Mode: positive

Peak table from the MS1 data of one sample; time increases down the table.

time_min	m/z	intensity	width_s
17.35	147.938	7.9e0	7
17.36	550.532	4.4e1	5
17.36	565.563	3.7e1	5
17.36	656.614	3.3e1	4
17.36	689.651	2.9e1	4
17.36	510.506	2.8e1	8
17.36	494.483	1.8e1	3
17.36	736.692	1.7e1	3
17.36	259.163	1.4e1	6
17.36	705.627	1.2e1	4
17.37	670.634	2.9e1	9
17.37	702.701	2.6e1	6
17.38	651.655	4.4e1	3
17.38	621.619	4.2e1	5
17.38	539.535	2.4e1	4
17.38	515.440	1.1e1	4
17.39	625.666	1.9e1	6
17.39	489.424	1.1e1	4
17.39	616.593	4.3e1	5
17.39	581.572	3.6e1	3
17.39	640.637	3.4e1	6
17.39	684.655	2.5e1	3
17.39	706.699	2.4e1	3
17.39	587.525	2.4e1	4
17.39	541.573	2.1e1	7
17.39	534.498	2.1e1	3
17.40	658.631	4.4e1	4
17.40	573.522	2.6e1	9
17.40	611.631	2.5e1	6
17.40	486.514	1.1e1	4
17.41	265.970	3.3e1	4
17.41	647.622	3.3e1	4
17.41	693.706	2.8e1	4
17.41	575.553	2.3e1	4
17.41	585.506	1.9e1	7
17.42	609.610	4.1e1	9
17.42	551.537	3.9e1	7
17.42	577.551	3.8e1	8
17.42	642.611	3.3e1	3
17.42	718.720	3.0e1	5
17.42	556.577	2.1e1	5
17.42	543.581	6.1e0	4
17.43	520.504	3.1e1	10
17.43	561.515	3.0e1	7
17.43	670.626	2.9e1	5
17.43	673.649	2.6e1	9
17.44	629.583	3.2e1	5
17.44	549.513	2.7e1	5
17.44	558.501	2.3e1	7
17.44	575.405	1.4e1	7
17.44	527.439	1.2e1	3
17.45	563.544	3.5e1	9
17.45	600.549	3.0e1	4
17.45	676.675	4.5e1	10
17.45	633.610	4.2e1	3
17.45	517.438	2.5e1	3
17.45	525.515	1.8e1	4
17.45	725.694	1.3e1	8
17.45	543.474	1.2e1	5
17.46	521.497	2.5e1	6
17.46	663.489	1.3e1	8
17.46	465.425	1.3e1	5
17.47	589.548	3.2e1	4
17.47	655.602	2.5e1	5
17.47	217.111	2.3e1	11
17.47	215.133	1.9e1	3
17.48	706.700	4.2e1	6
17.48	649.651	4.2e1	6
17.48	589.561	3.7e1	5
17.48	586.538	3.2e1	3
17.48	601.556	3.2e1	7
17.48	539.532	2.9e1	6
17.49	617.591	3.5e1	6
17.50	613.552	2.6e1	4
17.50	547.499	2.5e1	15
17.50	686.676	2.5e1	5
17.50	484.488	1.8e1	6
17.50	637.640	3.7e1	3
17.50	520.494	2.9e1	8
17.50	710.668	2.6e1	5
17.50	533.481	2.2e1	3
17.50	770.748	1.8e1	4
17.50	513.523	1.2e1	5
17.51	581.584	4.0e1	7
17.51	640.588	3.2e1	6
17.51	539.550	2.8e1	5
17.51	645.617	2.8e1	5
17.51	657.600	2.5e1	9
17.51	723.697	1.7e1	4
17.51	466.437	9.1e0	5
17.52	603.560	4.0e1	4
17.52	558.511	2.6e1	7
17.52	703.653	2.6e1	5
17.52	523.506	2.0e1	4
17.52	611.528	1.7e1	4
17.53	567.573	3.5e1	7
17.53	704.694	3.2e1	5
17.53	598.644	2.0e1	9
17.53	511.514	2.0e1	7
17.53	532.511	1.6e1	4
17.53	304.982	1.3e1	3
17.53	250.183	1.2e1	4
17.53	571.616	1.2e1	3
17.54	548.513	3.8e1	7
17.54	537.532	3.1e1	5
17.54	643.595	3.1e1	7
17.54	494.481	2.8e1	4
17.54	651.664	2.7e1	4
17.54	535.509	2.6e1	9
17.54	129.991	2.5e1	6
17.54	657.618	2.3e1	5
17.54	190.912	7.1e0	5
17.55	630.604	4.4e1	3
17.55	662.669	4.3e1	5
17.55	694.708	3.3e1	5
17.55	542.553	2.3e1	9
17.55	492.461	1.7e1	5
17.55	507.481	1.5e1	4
17.55	574.542	4.2e1	5
17.55	633.613	3.8e1	5
17.55	510.502	2.6e1	4
17.55	365.891	1.2e1	6
17.55	514.554	9.4e0	5
17.56	560.521	3.3e1	6
17.56	629.586	3.0e1	3
17.56	551.534	3.0e1	8
17.56	684.649	2.9e1	3
17.56	654.612	2.8e1	6
17.56	506.470	2.7e1	7
17.57	562.529	4.0e1	4
17.57	589.556	3.3e1	4
17.57	699.656	2.1e1	5
17.57	505.453	1.8e1	4
17.58	576.552	4.2e1	6
17.58	128.147	1.6e1	2
17.58	569.458	1.5e1	5
17.59	630.594	3.8e1	3
17.59	708.689	2.9e1	6
17.59	571.491	2.3e1	3
17.59	639.563	2.3e1	8
17.59	683.653	2.1e1	4
17.59	717.671	1.5e1	5
17.60	498.524	1.8e1	4
17.61	129.995	3.0e1	10
17.61	663.672	2.8e1	4
17.61	738.669	1.5e1	5
17.61	509.487	1.3e1	5
17.61	619.587	3.6e1	4
17.61	273.179	3.2e1	2
17.61	563.538	2.9e1	5
17.61	304.983	1.4e1	3
17.62	691.688	2.8e1	5
17.62	802.785	2.6e1	5
17.62	597.626	2.1e1	5
17.62	613.545	1.9e1	4
17.63	326.888	2.6e1	6
17.63	766.748	2.2e1	4
17.63	941.760	1.0e1	5
17.64	688.668	4.4e1	5
17.64	770.861	3.8e1	5
17.64	651.646	3.4e1	5
17.64	537.927	2.7e1	7
17.64	740.714	2.1e1	5
17.64	136.026	7.1e0	4
17.65	568.582	4.4e1	6
17.65	577.555	3.8e1	5
17.65	496.494	2.6e1	5
17.65	1006.770	2.0e1	6
17.65	728.693	1.8e1	5
17.66	673.906	3.3e1	5
17.66	732.709	3.1e1	6
17.66	521.493	2.0e1	4
17.66	559.494	1.6e1	5
17.66	685.632	2.4e1	4
17.66	217.118	1.5e1	6
17.66	705.852	1.3e1	2
17.66	1142.714	8.0e0	6
17.67	616.581	4.5e1	11
17.67	661.641	4.0e1	10
17.67	631.598	3.6e1	8
17.67	560.523	3.1e1	7
17.67	573.507	2.7e1	7
17.67	870.782	2.7e1	5
17.67	938.782	2.0e1	8
17.67	809.870	1.9e1	6
17.67	484.500	1.3e1	3
17.68	574.544	4.1e1	6
17.68	681.630	3.5e1	3
17.68	537.526	3.4e1	5
17.68	413.273	3.2e1	11
17.68	625.659	2.3e1	7
17.68	803.787	1.3e1	5
17.68	792.739	1.0e1	4
17.69	609.474	3.2e1	4
17.69	643.596	3.1e1	7
17.69	546.503	2.7e1	10
17.69	331.219	1.1e1	3
17.70	652.664	4.5e1	2
17.70	702.682	4.0e1	8
17.70	704.709	3.6e1	3
17.70	524.540	3.3e1	5
17.70	627.566	3.0e1	4
17.70	682.634	2.9e1	5
17.70	511.503	1.8e1	5
17.70	462.866	1.8e1	3
17.70	197.985	1.7e1	5
17.71	680.694	4.3e1	8
17.71	628.590	3.8e1	4
17.71	600.550	2.9e1	7
17.71	675.666	2.8e1	2
17.71	586.548	2.7e1	7
17.71	585.516	2.5e1	6
17.71	102.134	2.1e1	5
17.71	339.355	1.3e1	5
17.72	562.539	4.3e1	6
17.72	678.690	4.5e1	4
17.72	642.599	3.7e1	2
17.72	574.528	3.4e1	5
17.72	563.536	3.3e1	5
17.72	569.595	2.3e1	3
17.72	500.528	1.3e1	3
17.73	672.635	4.3e1	4
17.73	629.585	3.1e1	5
17.73	730.695	2.9e1	3
17.73	572.529	2.9e1	4
17.73	524.517	2.6e1	6
17.73	509.493	1.8e1	7
17.73	841.832	1.4e1	4
17.74	540.561	4.4e1	8
17.74	526.532	3.6e1	4
17.74	698.643	3.0e1	7
17.74	508.483	2.8e1	3
17.74	539.547	2.7e1	8
17.74	559.519	2.1e1	6
17.74	605.906	2.0e1	3
17.74	480.468	1.5e1	6
17.75	129.991	2.5e1	3
17.75	518.473	2.0e1	2
17.75	530.851	2.0e1	4
17.75	673.875	1.3e1	3
17.76	579.573	4.4e1	3
17.76	688.670	4.4e1	4
17.76	575.536	3.5e1	9
17.76	682.650	3.3e1	4
17.76	587.529	3.3e1	5
17.76	645.622	3.3e1	4
17.76	523.501	2.2e1	4
17.77	623.627	4.3e1	3
17.77	577.547	4.1e1	8
17.77	589.548	3.9e1	10
17.77	656.616	3.2e1	10
17.77	703.687	3.1e1	7
17.77	521.492	3.0e1	6
17.77	599.537	3.0e1	4
17.77	561.524	2.8e1	9
17.77	124.088	1.4e1	4
17.77	659.627	3.9e1	5
17.77	510.509	3.0e1	9
17.77	573.515	2.8e1	5
17.77	170.108	1.1e1	6
17.78	605.580	4.0e1	4
17.78	524.528	2.9e1	3
17.78	637.840	9.2e0	4
17.79	517.451	1.7e1	4
17.80	684.639	2.5e1	4
17.82	104.509	4.4e1	3
17.83	399.828	3.5e1	4
17.84	358.821	4.5e1	5
17.85	125.970	3.3e1	3
17.85	126.965	2.9e1	6
17.86	163.997	2.6e1	8
17.88	159.971	3.5e1	3
17.88	353.847	2.4e1	5
17.88	176.979	1.5e1	5
17.88	530.657	1.2e1	6
17.88	313.823	3.5e1	5
17.88	102.097	1.4e1	7
17.89	434.726	2.8e1	4
17.89	133.930	2.7e1	5
17.89	214.904	2.5e1	5
17.90	187.968	2.0e1	3
17.91	151.957	1.9e1	9
17.91	230.886	1.6e1	3
17.91	148.475	8.1e0	4
17.92	129.953	1.3e1	4
17.94	262.868	3.2e1	11
17.94	301.892	2.0e1	4
17.94	112.963	4.2e1	13
17.94	110.523	3.5e1	13
17.94	256.900	2.8e1	3
17.94	109.024	2.2e1	7
17.94	136.467	1.6e1	9
17.94	219.033	1.1e1	4
17.94	407.799	8.1e0	6
17.94	204.981	7.1e0	7
17.94	492.800	7.1e0	4
17.95	158.014	1.9e1	4
17.95	100.018	9.9e0	5
17.96	304.905	4.4e1	6
17.96	288.901	1.5e1	4
17.97	129.959	1.7e1	9
17.98	480.714	2.5e1	5
17.98	111.519	1.4e1	6
17.98	100.931	7.1e0	4
17.99	276.905	2.6e1	5
17.99	180.998	2.2e1	7
17.99	223.994	1.3e1	5
17.99	143.965	3.1e1	4
17.99	127.461	1.7e1	8
17.99	451.806	1.5e1	4
18.00	185.931	1.3e1	4
18.00	102.015	7.1e0	5
18.01	263.873	3.4e1	4
18.01	289.890	1.2e1	3
18.01	434.722	1.1e1	2
18.01	463.742	7.1e0	4
18.02	318.808	3.4e1	4
18.02	117.944	1.9e1	7
18.02	172.966	1.6e1	3
18.02	158.003	1.4e1	3
18.02	318.936	9.1e0	4
18.03	480.728	4.1e1	10
18.03	254.856	1.0e1	4
18.03	413.767	8.1e0	5
18.03	188.973	4.1e0	4
18.04	509.732	3.2e1	14
18.04	144.991	2.1e1	3
18.04	478.720	1.2e1	4
18.04	245.867	8.1e0	4
18.05	137.996	1.6e1	3
18.05	122.970	9.1e0	7
18.05	367.810	6.1e0	5
18.05	256.897	3.0e1	5
18.06	171.994	4.0e1	3
18.06	305.909	2.8e1	4
18.06	184.990	2.4e1	5
18.06	238.380	1.4e1	5
18.06	435.735	1.1e1	6
18.06	234.950	7.1e0	3
18.07	241.893	4.1e1	6
18.07	285.908	2.6e1	4
18.07	161.464	5.1e0	3
18.07	377.810	4.1e0	5
18.08	244.883	3.1e1	12
18.09	185.991	4.1e1	8
18.09	110.526	2.2e1	8
18.09	132.979	1.0e1	5
18.09	152.994	9.3e0	4
18.10	184.987	2.3e1	4
18.10	478.731	1.1e1	8
18.10	289.885	9.1e0	4
18.10	160.964	5.8e0	4
18.11	482.737	8.1e0	4
18.11	112.523	7.7e0	9
18.12	156.006	2.7e1	3
18.13	373.799	5.1e0	6
18.14	115.969	3.7e1	6
18.14	102.099	1.1e1	4
18.14	165.451	8.5e0	6
18.14	133.927	5.1e0	4
18.15	100.511	1.9e1	18
18.15	254.876	9.1e0	4
18.15	137.997	6.9e0	4
18.16	552.689	7.1e0	4
18.16	453.795	2.6e1	5
18.16	304.900	2.3e1	5
18.17	140.962	2.1e1	4
18.17	305.916	1.9e1	3
18.17	136.465	7.1e0	5
18.18	115.974	3.8e1	8
18.18	141.002	1.5e1	4
18.19	143.963	4.4e1	13
18.19	414.771	1.3e1	5
18.19	139.003	1.1e1	4
18.19	118.948	8.7e0	4
18.20	202.015	8.8e0	4
18.21	149.962	1.8e1	10
18.21	115.972	2.7e1	4
18.21	137.977	8.5e0	7
18.21	107.075	5.1e0	3
18.22	300.902	5.1e0	5
18.23	185.989	3.0e1	7
18.23	153.954	9.1e0	4
18.24	105.967	4.1e0	6
18.25	126.973	1.2e1	5
18.25	414.764	1.0e1	5
18.25	245.869	7.1e0	6
18.26	171.991	1.1e1	4
18.26	108.971	7.7e0	4
18.26	340.859	5.1e0	4
18.27	256.883	1.6e1	4
18.27	264.874	7.1e0	7
18.27	156.974	1.3e1	5
18.27	478.741	6.1e0	3
18.27	130.017	5.3e0	4
18.28	171.998	1.1e1	6
18.28	146.946	1.1e1	4
18.29	100.934	1.2e1	7
18.30	408.796	3.3e1	10
18.30	145.937	2.7e1	3
